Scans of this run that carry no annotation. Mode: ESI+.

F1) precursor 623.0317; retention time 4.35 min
Very strong (>70%)	540.004,623.032
Strong (30-70%)	477.984
Medium (10-30%)	393.962,413.971,415.965,455.984,475.989,541.008,558.016

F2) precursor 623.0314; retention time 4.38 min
Very strong (>70%)	540.004,623.032
Strong (30-70%)	477.985
Medium (10-30%)	331.944,393.963,413.970,455.982,475.990,558.015
Weak (<10%)	415.968

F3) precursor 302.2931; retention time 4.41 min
Very strong (>70%)	302.293
Medium (10-30%)	284.282
Weak (<10%)	84.925,88.042,89.047,102.061,106.057,136.949,240.255,285.288

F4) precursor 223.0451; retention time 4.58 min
Very strong (>70%)	207.012,208.991
Strong (30-70%)	190.981
Medium (10-30%)	73.009,208.014
Weak (<10%)	132.987,151.000,169.014,176.959,210.989

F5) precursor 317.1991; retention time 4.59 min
Very strong (>70%)	225.024
Medium (10-30%)	207.013,223.044,299.048
Weak (<10%)	105.038,133.075,145.075,161.071,226.025,227.020

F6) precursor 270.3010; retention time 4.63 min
Very strong (>70%)	270.301
Medium (10-30%)	186.200
Weak (<10%)	84.926,102.096,114.887,136.947,160.898,176.916,184.186,187.204

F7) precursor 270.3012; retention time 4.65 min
Very strong (>70%)	270.301
Strong (30-70%)	186.200
Weak (<10%)	85.069,100.081,102.096,184.186,187.203

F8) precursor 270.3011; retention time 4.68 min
Very strong (>70%)	270.301
Strong (30-70%)	186.200
Weak (<10%)	85.070,102.096,134.946,170.970,176.982,184.187,187.202,188.896

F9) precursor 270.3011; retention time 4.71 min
Very strong (>70%)	270.301
Medium (10-30%)	186.200
Weak (<10%)	84.923,102.095,114.888,148.986,152.917,158.901,184.183,187.204

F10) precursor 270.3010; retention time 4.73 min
Very strong (>70%)	270.300
Medium (10-30%)	186.200
Weak (<10%)	84.928,97.960,132.903,152.922,160.899,184.186,186.902,187.201

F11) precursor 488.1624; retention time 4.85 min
Very strong (>70%)	91.021
Strong (30-70%)	165.042,192.081
Medium (10-30%)	225.068,336.108
Weak (<10%)	174.070,226.070,276.079,337.116,444.169

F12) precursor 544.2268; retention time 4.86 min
Very strong (>70%)	91.021
Strong (30-70%)	336.108
Medium (10-30%)	165.042,192.081,225.070,426.160
Weak (<10%)	92.024,193.086,226.071,276.082

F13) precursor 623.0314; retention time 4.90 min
Very strong (>70%)	540.004,623.031
Strong (30-70%)	477.985,558.015
Medium (10-30%)	331.942,393.962,413.971,415.966,455.982,475.989

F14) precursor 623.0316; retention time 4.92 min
Very strong (>70%)	540.004,623.032
Strong (30-70%)	477.985
Medium (10-30%)	393.962,413.969,415.967,455.982,475.990,558.014
Weak (<10%)	331.943

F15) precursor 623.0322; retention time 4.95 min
Very strong (>70%)	540.005,623.031
Strong (30-70%)	477.985
Medium (10-30%)	393.963,413.971,415.965,455.983,475.989,558.016
Weak (<10%)	331.943

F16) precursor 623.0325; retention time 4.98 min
Very strong (>70%)	540.004,623.032
Strong (30-70%)	477.986
Medium (10-30%)	393.964,413.970,415.967,455.981,475.990,558.014
Weak (<10%)	331.944

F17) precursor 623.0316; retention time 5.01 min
Very strong (>70%)	540.004,623.032
Strong (30-70%)	477.985
Medium (10-30%)	393.963,413.970,415.966,455.982,475.989,541.007,558.015

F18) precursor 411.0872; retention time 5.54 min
Very strong (>70%)	411.087
Weak (<10%)	214.895,250.954

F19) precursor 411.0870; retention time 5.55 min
Very strong (>70%)	411.087
Weak (<10%)	206.910,216.571,298.999

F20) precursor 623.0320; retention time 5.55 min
Very strong (>70%)	540.003,623.031
Strong (30-70%)	477.985
Medium (10-30%)	393.962,413.970,455.983,475.990,541.006,558.015
Weak (<10%)	331.942

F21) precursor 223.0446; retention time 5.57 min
Very strong (>70%)	208.991
Strong (30-70%)	190.980,207.013
Weak (<10%)	73.010,84.924,176.958,191.977,208.011,209.994,210.989

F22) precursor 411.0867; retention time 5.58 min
Very strong (>70%)	411.087
Weak (<10%)	172.971,188.903,216.942,391.968

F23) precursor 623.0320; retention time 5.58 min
Very strong (>70%)	540.003,623.032
Medium (10-30%)	393.963,413.969,455.982,475.990,477.984,558.014
Weak (<10%)	415.968,541.007

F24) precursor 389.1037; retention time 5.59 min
Very strong (>70%)	225.024
Strong (30-70%)	223.045,299.047
Medium (10-30%)	149.018,207.012,226.026,281.034,300.046,301.049
Weak (<10%)	167.033

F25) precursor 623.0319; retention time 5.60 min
Very strong (>70%)	540.004,623.032
Strong (30-70%)	477.985
Medium (10-30%)	393.963,413.969,415.966,455.984,475.990,541.007,558.014

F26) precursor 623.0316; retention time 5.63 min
Very strong (>70%)	540.004,623.032
Strong (30-70%)	477.984
Medium (10-30%)	393.962,415.966,455.983,475.989,558.015
Weak (<10%)	413.971,541.005

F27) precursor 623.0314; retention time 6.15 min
Very strong (>70%)	540.004,623.032
Strong (30-70%)	477.985
Medium (10-30%)	331.942,393.965,413.969,455.982,475.989,541.007,558.015

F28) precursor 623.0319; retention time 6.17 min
Very strong (>70%)	540.003,623.031
Strong (30-70%)	477.985
Medium (10-30%)	393.962,413.971,415.967,455.984,475.990,558.014
Weak (<10%)	541.006

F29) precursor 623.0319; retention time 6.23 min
Very strong (>70%)	540.004,623.031
Strong (30-70%)	477.986
Medium (10-30%)	331.943,393.963,413.971,415.965,455.981,475.990,558.015

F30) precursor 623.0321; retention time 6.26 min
Very strong (>70%)	540.004,623.032
Strong (30-70%)	477.985
Medium (10-30%)	331.944,393.964,413.970,415.965,455.983,475.990,558.015

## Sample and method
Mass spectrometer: maXis
Study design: Cyanobacteria crude extracts and solid-phase extraction (SPE) fractions were analysed by LC-MS/MS for molecular networking. The runs include extracts, fractions, pooled QC and methanol blanks, with no designed comparison between conditions.
Sample: method: C18 reversed phase, ESI, maXis Q-TOF; run type: blank
Project: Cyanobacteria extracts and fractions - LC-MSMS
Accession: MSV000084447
